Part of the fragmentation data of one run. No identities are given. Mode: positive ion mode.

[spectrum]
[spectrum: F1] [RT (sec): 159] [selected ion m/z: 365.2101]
# peak_mz	RA
129.1009	22
130.0847	12
141.1021	15
147.1136	16
157.0959	29
185.0915	27
185.1639	100
186.1671	13
213.1593	62
214.1612	12
238.1158	11
245.1105	11
262.1389	29
300.1911	14
333.1743	13
356.2045	24
356.6986	11
365.2097	35

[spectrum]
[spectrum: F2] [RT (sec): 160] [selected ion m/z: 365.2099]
# peak_mz	RA
129.1022	14
130.0851	12
141.1014	22
147.1143	11
157.0967	23
169.0966	15
185.0901	23
185.1630	100
186.1657	15
213.1588	72
238.1183	14
262.1415	35
284.1187	16
300.1905	17
306.6715	9
333.1772	21
356.2039	22
365.2093	30

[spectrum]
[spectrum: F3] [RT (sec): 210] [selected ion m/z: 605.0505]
# peak_mz	RA
118.0631	13
119.0628	6
190.0549	12
202.0456	6
207.0030	19
208.0110	100
209.0176	62
210.0215	16
211.0190	11
228.0563	6
234.0257	6
260.0306	10
262.0448	29
273.0415	12
306.0182	9
561.0554	9
602.7864	7
605.0502	94

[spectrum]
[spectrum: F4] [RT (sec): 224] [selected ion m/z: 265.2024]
# peak_mz	RA
157.1022	5
198.1539	13
205.1598	6
207.1591	8
235.1724	18
244.1789	48
245.1766	7
256.1968	18
265.2014	100

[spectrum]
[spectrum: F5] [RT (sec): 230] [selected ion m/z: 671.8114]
# peak_mz	RA
110.0700	13
130.0500	8
147.0753	12
166.0618	5
201.1356	6
207.1223	8
212.1142	9
218.1100	7
225.0922	6
235.1227	11
285.1331	6
432.1914	6
476.7128	5
549.7487	13
599.2864	5
599.7726	6
670.0167	12
671.8096	100

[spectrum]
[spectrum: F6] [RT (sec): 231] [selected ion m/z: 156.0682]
# peak_mz	RA
102.0393	6
109.0487	11
114.0358	8
115.0446	12
121.0468	24
122.0517	7
125.0175	8
130.0713	8
156.0678	100

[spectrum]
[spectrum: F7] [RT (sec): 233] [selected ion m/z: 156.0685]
# peak_mz	RA
102.0388	11
109.0472	5
114.0402	5
115.0454	10
121.0465	19
122.0551	9
128.0534	4
130.0671	9
144.0801	4
156.0684	100

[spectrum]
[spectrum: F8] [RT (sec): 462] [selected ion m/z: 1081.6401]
# peak_mz	RA
104.1066	15
105.1120	8
459.2466	13
460.2528	4
461.2710	3
518.3221	100
519.3286	20
520.3189	7
599.4340	6
1013.6472	22
1014.6583	15
1015.6537	6
1016.6553	5
1081.6379	28

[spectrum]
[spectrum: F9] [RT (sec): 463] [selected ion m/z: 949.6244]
# peak_mz	RA
104.1065	17
184.0715	32
313.2727	5
459.2452	9
460.2540	4
496.3383	100
497.3415	37
518.3228	14
519.3281	8

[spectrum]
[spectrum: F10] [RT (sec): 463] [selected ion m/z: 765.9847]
# peak_mz	RA
104.1064	27
105.1086	7
146.9816	4
184.0748	8
313.2756	5
459.2473	75
460.2526	13
461.2522	5
518.3193	100
519.3224	33
520.3246	8
521.3233	4
627.5374	5
634.2231	3
762.9805	7

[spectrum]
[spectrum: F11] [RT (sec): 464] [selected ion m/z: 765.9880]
# peak_mz	RA
104.1065	19
184.0734	11
313.2816	4
459.2484	39
460.2520	10
518.3211	100
519.3253	29
520.3236	8

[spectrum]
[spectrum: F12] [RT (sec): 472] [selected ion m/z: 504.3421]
# peak_mz	RA
104.1083	12
146.9816	7
194.9996	4
313.2691	5
340.2870	6
441.2439	5
445.2674	28
446.2720	9
459.2388	12
460.2478	6
502.2920	22
504.3424	100

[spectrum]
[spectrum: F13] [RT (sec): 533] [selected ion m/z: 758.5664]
# peak_mz	RA
124.9970	5
146.9819	3
184.0733	100
185.0750	10
186.0735	4
200.9489	4
758.5660	37

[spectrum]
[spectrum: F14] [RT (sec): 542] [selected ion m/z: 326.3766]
# peak_mz	RA
186.2206	24
326.3759	100

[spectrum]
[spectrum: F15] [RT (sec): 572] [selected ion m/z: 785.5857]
# peak_mz	RA
146.9887	10
174.9536	16
184.0724	100
185.0745	5
226.9521	10
242.9409	7
781.5388	8
783.5734	6
785.5850	25

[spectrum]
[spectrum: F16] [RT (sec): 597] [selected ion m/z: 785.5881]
# peak_mz	RA
146.9820	10
184.0733	100
185.0763	7
781.5535	7
782.5625	8
785.5878	19

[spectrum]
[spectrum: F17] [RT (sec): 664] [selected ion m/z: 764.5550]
# peak_mz	RA
125.0000	8
146.9803	5
164.0090	4
184.0719	100
185.0748	9
742.5365	6
762.4821	4
764.5494	5

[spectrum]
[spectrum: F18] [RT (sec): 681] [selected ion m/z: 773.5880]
# peak_mz	RA
146.9818	7
158.9655	6
184.0722	100
185.0757	17
186.0789	5
430.9155	5
731.4792	5
769.5913	42
770.5933	30
771.5864	17
773.5823	11

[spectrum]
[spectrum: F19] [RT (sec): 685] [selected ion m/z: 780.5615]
# peak_mz	RA
146.9802	8
184.0734	100
575.4946	5
753.5881	5
768.5470	7
780.5704	12

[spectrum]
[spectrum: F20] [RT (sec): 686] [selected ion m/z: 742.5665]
# peak_mz	RA
124.9997	5
145.1215	9
146.9819	5
184.0723	100
200.9500	13
217.1791	6
472.8980	4
538.4888	3
603.5313	9
681.4828	5
740.5534	16
742.5706	37

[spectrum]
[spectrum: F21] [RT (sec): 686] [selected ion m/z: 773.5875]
# peak_mz	RA
104.1062	5
125.0011	8
146.9820	8
184.0727	100
185.0776	13
186.0767	8
753.5822	5
768.5961	5
769.5867	21
770.5891	22
773.5772	11

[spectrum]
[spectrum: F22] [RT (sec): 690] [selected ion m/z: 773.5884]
# peak_mz	RA
120.9647	5
125.0002	5
146.9819	9
184.0729	100
185.0775	9
186.0764	5
226.9536	8
307.3021	4
769.5807	15
770.5947	16
771.6017	4
773.5895	17

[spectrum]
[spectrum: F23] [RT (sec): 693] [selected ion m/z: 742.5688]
# peak_mz	RA
124.9992	8
146.9800	11
184.0731	100
185.0731	3
200.9521	7
226.9494	5
472.8977	3
540.8849	4
603.5234	5
604.5421	3
608.8985	5
740.5610	11
742.5709	17

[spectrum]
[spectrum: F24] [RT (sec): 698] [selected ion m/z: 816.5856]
# peak_mz	RA
133.0990	7
146.9809	16
184.0724	100
629.5475	5
633.5273	7
634.5314	13
812.6083	10
813.6259	7
813.6942	12
814.6833	10
816.5826	47

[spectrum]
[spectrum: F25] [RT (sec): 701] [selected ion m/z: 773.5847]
# peak_mz	RA
124.9977	3
184.0724	100
185.0742	10
769.5819	6
770.6006	12
771.6035	9
773.5875	13

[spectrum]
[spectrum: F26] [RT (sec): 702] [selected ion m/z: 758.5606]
# peak_mz	RA
125.0025	5
146.9808	22
184.0724	100
441.2262	6
697.4608	7
755.5453	5
756.5395	38
758.5693	25

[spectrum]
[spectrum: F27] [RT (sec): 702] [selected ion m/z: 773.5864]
# peak_mz	RA
124.9987	3
146.9786	4
164.0054	5
184.0715	100
185.0760	11
718.5569	3
731.4974	4
757.5530	4
769.5826	7
770.5970	22
771.6041	11
773.5862	9

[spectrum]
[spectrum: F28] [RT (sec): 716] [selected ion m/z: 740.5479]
# peak_mz	RA
126.0003	4
146.9809	9
184.0721	100
185.0725	28
186.0781	25
603.5388	7
736.5722	25
737.5765	24
740.5514	7

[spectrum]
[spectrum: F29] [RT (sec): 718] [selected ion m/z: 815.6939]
# peak_mz	RA
184.0731	100
185.0760	14
186.0770	7
363.2901	3
760.5983	6
800.5144	3
811.6076	33
812.6021	29
813.6004	7
813.6851	5

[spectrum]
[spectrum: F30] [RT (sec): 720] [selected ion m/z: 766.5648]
# peak_mz	RA
125.0018	3
146.9816	9
184.0738	100
185.0770	15
186.0769	8
756.5546	6
757.5533	5
762.5891	13
763.5986	8
764.6024	4
766.5680	7

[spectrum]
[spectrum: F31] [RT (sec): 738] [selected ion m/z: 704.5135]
# peak_mz	RA
184.0707	100
185.0742	17
186.0733	5
339.2865	6
700.4877	5
702.4940	4
704.5137	47

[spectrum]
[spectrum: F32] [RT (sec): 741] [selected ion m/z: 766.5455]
# peak_mz	RA
146.9827	11
184.0726	100
185.0760	17
186.0785	8
198.9718	7
337.2736	5
551.5063	5
575.4935	8
577.5073	7
754.5549	8
755.5415	8
756.5327	6
756.5618	11
757.5479	8
760.5920	7
761.5857	6
762.5891	29
763.5923	16

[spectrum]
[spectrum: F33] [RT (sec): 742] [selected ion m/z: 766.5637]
# peak_mz	RA
109.1034	11
146.9819	12
184.0741	100
185.0792	25
186.0748	10
195.0066	9
198.9723	9
575.5082	9
576.5169	7
629.5438	9
756.5491	17
757.5718	6
760.5714	10
761.5730	6
762.5905	35
763.6065	18
764.5197	8

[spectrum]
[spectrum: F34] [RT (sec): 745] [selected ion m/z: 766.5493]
# peak_mz	RA
125.0034	6
146.9789	7
184.0727	100
185.0768	20
186.0751	13
195.0064	8
575.5023	12
576.5024	8
623.4981	8
624.5259	9
700.4818	6
734.5567	5
756.5612	8
757.5527	8
761.5787	5
762.5884	32
763.5875	17
764.5966	8

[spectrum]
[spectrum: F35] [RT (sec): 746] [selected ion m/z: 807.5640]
# peak_mz	RA
146.9810	6
184.0725	100
185.0760	7
603.5276	4
626.5136	3
749.5141	4
756.5459	4
782.5593	9
783.5591	4
804.5333	5
805.5477	5
807.5723	5

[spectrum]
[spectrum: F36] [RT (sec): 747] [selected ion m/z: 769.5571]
# peak_mz	RA
146.9785	13
184.0726	100
185.0724	6
186.0777	8
195.0016	13
576.5034	6
577.5162	9
599.4915	8
697.4524	6
697.4916	11
698.4548	5
723.4850	9
724.4936	7
756.5423	15
757.5532	16
760.5881	32
761.5843	8
762.5804	6

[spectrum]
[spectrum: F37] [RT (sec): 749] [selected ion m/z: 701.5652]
# peak_mz	RA
124.9970	7
146.9816	4
184.0714	100
256.2555	3
264.2661	15
520.5140	4
682.5565	11
683.5560	6

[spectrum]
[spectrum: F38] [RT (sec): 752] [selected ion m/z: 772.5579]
# peak_mz	RA
146.9816	18
184.0724	100
185.0768	7
195.0017	10
551.5329	5
756.5435	13
757.5558	10
760.5803	17
761.5847	8
762.5791	8
769.4892	7
770.6070	26
772.5507	7

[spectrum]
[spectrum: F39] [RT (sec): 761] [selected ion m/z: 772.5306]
# peak_mz	RA
95.0845	9
146.9801	21
184.0729	100
313.2733	10
339.2838	9
434.2441	6
573.4919	7
578.5153	6
723.5129	10
756.5605	7
760.5798	36
761.5895	14
769.5918	6
770.6114	13
772.5213	11

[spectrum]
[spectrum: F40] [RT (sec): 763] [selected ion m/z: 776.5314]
# peak_mz	RA
146.9851	4
184.0730	100
339.2879	5
761.5806	4
773.5242	4
776.5237	10

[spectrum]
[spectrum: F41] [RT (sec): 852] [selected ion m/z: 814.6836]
# peak_mz	RA
125.0006	7
146.9781	9
158.9626	4
184.0730	100
185.0757	7
186.0742	5
200.9535	13
226.9481	12
336.9265	4
540.8904	6
608.8758	5
626.5130	5
629.5485	6
810.4918	7
810.5829	8
811.5977	10
812.6088	5
814.6743	14

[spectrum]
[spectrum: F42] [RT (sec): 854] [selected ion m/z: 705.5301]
# peak_mz	RA
124.9995	9
158.9635	6
184.0740	100
185.0802	10
226.9496	6
362.9224	6
430.9208	7
703.5709	22
705.5345	10

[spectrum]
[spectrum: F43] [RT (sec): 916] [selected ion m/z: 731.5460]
# peak_mz	RA
184.0734	100
731.5428	5

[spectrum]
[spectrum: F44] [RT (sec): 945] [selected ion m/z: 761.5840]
# peak_mz	RA
124.9995	3
184.0734	100
185.0755	7
757.5573	3
761.5860	16

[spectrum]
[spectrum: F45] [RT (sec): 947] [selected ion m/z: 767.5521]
# peak_mz	RA
124.9998	9
146.9816	6
184.0721	100
185.0750	14
186.0766	6
543.4958	10
595.4605	6
625.5355	6
666.4935	5
725.5605	7
726.5462	6
756.5613	16
757.5428	7
760.5811	7
763.5898	14
764.5546	26
765.5573	15
767.5436	14

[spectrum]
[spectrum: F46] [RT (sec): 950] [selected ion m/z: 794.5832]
# peak_mz	RA
125.0007	8
146.9813	13
184.0735	100
185.0773	4
186.0781	8
542.4927	10
543.4879	7
725.5571	6
726.5598	9
756.5612	8
778.5587	6
779.5452	5
782.5637	12
791.5670	7
792.5755	18
794.5853	18

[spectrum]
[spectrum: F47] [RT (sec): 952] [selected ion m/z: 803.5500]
# peak_mz	RA
146.9823	12
184.0735	100
185.0792	6
599.4962	5
600.5094	3
621.4846	17
622.4888	10
725.5645	3
745.4820	9
746.4885	6

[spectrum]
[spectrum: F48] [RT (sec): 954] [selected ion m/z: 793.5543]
# peak_mz	RA
146.9817	7
184.0733	100
185.0753	8
599.4976	3
621.4750	5
725.5646	9
734.5576	3
778.5322	6
782.5621	7
783.5665	7
786.6047	4
790.5679	5
791.5771	9

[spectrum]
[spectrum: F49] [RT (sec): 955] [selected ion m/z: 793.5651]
# peak_mz	RA
146.9802	10
184.0733	100
185.0753	21
186.0765	5
607.5212	4
621.4775	8
622.4886	7
666.4853	5
723.4863	5
725.5471	5
745.4698	8
782.5641	25
783.5686	8
786.6058	7
787.5991	6
789.6274	5
790.5730	12
791.5689	8

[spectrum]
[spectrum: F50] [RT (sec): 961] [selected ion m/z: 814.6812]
# peak_mz	RA
146.9787	5
184.0713	100
185.0760	6
186.0785	5
621.4958	3
756.5460	3
804.5572	10
805.5466	4
810.5925	11
811.5955	6
812.6064	14
814.6762	7

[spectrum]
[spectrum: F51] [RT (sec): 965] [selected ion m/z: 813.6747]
# peak_mz	RA
146.9787	3
184.0729	100
185.0758	16
186.0751	4
809.5862	20
810.5843	19
811.5852	7
813.6795	5

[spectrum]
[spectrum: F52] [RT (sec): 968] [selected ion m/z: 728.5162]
# peak_mz	RA
109.0980	3
124.9986	3
146.9827	26
184.0719	100
185.0773	3
361.2689	4
523.4745	11
524.4779	7
525.4739	3
542.4871	5
545.4451	6
669.4456	7
670.4526	9
725.5500	21
726.5653	10
728.5145	56

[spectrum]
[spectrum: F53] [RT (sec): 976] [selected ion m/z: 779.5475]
# peak_mz	RA
184.0749	100
185.0795	3

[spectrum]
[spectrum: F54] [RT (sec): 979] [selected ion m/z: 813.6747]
# peak_mz	RA
146.9791	4
184.0712	100
185.0731	16
186.0721	6
336.9218	5
804.5458	4
809.5786	30
810.5914	20
811.5884	11
813.6772	18

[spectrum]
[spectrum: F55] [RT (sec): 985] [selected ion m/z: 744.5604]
# peak_mz	RA
124.9986	6
146.9814	10
184.0736	100
185.0798	11
200.9474	5
571.4665	5
572.4644	5
602.5321	9
669.4506	10
695.4723	8
707.5243	5
728.5229	22
729.5072	9
729.5405	8
732.5560	19
733.5589	16
734.5554	10
742.6108	5

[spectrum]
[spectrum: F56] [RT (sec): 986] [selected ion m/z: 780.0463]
# peak_mz	RA
124.9981	4
146.9823	15
184.0737	100
185.0782	3

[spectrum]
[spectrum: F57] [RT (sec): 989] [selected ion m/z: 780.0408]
# peak_mz	RA
125.0001	4
146.9798	10
184.0738	100
185.0773	4
575.4937	5
754.5388	4

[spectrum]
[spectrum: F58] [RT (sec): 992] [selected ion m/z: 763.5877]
# peak_mz	RA
125.0003	4
184.0739	100
185.0767	12
759.5731	11
760.5823	36
761.5865	19

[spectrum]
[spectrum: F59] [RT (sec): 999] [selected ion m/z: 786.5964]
# peak_mz	RA
124.9995	4
146.9807	4
184.0726	100
185.0762	10
782.5635	9
783.5664	8
784.5756	5
786.5953	34

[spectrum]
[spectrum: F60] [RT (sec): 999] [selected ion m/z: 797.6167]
# peak_mz	RA
146.9800	24
184.0720	100
185.0806	11
186.0788	5
597.4782	6
605.5309	6
728.5217	8
729.5262	5
754.5432	7
758.5568	6
780.5477	8
781.5325	6
794.5974	6
795.5923	9
797.6236	13

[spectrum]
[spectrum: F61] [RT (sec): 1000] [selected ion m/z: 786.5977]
# peak_mz	RA
146.9821	6
184.0726	100
185.0763	11
186.0772	3
782.5606	11
783.5683	12
784.5757	6
786.5991	38

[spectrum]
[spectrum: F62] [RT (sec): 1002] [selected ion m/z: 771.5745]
# peak_mz	RA
146.9812	40
184.0738	100
185.0759	15
186.0722	7
441.2127	6
597.4877	7
627.5338	10
721.4873	11
732.5485	7
733.5496	6
754.5319	28
755.5340	14
756.5462	7
757.5551	9
758.5632	31
759.5649	14
767.5760	14
768.5830	18

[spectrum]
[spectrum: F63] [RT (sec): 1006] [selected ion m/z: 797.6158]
# peak_mz	RA
146.9815	12
184.0726	100
185.0750	10
195.0010	6
605.5437	9
606.5440	10
607.5453	5
728.5180	9
758.5659	10
759.5727	6
780.5429	14
793.5833	10
794.5835	11
795.5062	6
795.6058	16
797.6108	20

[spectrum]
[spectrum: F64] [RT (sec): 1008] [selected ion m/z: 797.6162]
# peak_mz	RA
125.0006	6
146.9799	18
184.0726	100
194.9971	11
605.5372	9
653.5458	4
728.5181	6
754.5390	6
758.5701	8
780.5482	7
781.5639	5
782.5612	4
794.5906	10
795.5972	8
797.6133	10

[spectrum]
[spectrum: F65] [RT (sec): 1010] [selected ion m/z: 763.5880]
# peak_mz	RA
184.0724	100
185.0743	10
186.0735	7
759.5674	21
760.5730	22
761.5750	11

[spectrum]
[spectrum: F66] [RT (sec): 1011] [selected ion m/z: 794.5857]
# peak_mz	RA
146.9803	13
184.0717	100
185.0771	6
597.4816	7
605.5366	12
606.5404	6
653.5375	5
754.5554	5
755.5325	7
758.5627	6
780.5458	17
781.5338	11
792.5734	23
794.5940	22

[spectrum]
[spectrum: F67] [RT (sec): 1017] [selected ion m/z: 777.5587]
# peak_mz	RA
146.9816	100
184.0722	32
185.0727	5
239.2328	6
263.2356	6
478.3284	6
575.5041	46
576.5004	9
597.4827	38
598.4833	9
721.4783	9
774.5903	6
774.6325	7

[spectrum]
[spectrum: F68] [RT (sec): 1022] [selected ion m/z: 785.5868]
# peak_mz	RA
124.9989	4
146.9810	5
184.0738	100
185.0767	8
781.5533	4
782.5643	4
785.5882	11

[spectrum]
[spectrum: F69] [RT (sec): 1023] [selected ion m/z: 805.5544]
# peak_mz	RA
146.9813	39
184.0732	100
185.0823	9
467.2489	10
502.3213	4
601.5229	8
621.4905	4
623.4964	20
624.4997	7
625.5236	8
626.5152	4
745.4921	4
747.4885	14
748.4850	11
749.5092	5
780.5507	12
781.5535	10
782.5681	4

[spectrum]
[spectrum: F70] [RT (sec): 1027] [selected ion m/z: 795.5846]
# peak_mz	RA
124.9996	8
146.9811	19
174.9527	7
184.0734	100
185.0750	12
200.9559	11
605.5536	8
606.5447	5
728.5071	7
754.5339	7
758.5662	6
780.5532	6
781.5447	8
792.5881	23
793.5873	26

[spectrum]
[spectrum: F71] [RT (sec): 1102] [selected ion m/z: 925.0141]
# peak_mz	RA
677.9828	3
789.9808	5
922.0102	100
923.0078	27

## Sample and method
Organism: Homo sapiens
Instrument: maXis
Study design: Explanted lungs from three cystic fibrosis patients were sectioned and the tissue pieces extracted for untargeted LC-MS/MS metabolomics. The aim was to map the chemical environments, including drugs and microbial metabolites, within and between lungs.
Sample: extract: ethyl acetate:methanol:water 2:2:1; material: lung tissue; clinical group: cystic fibrosis
Dataset: Cystic Fibrosis Human lung tissue
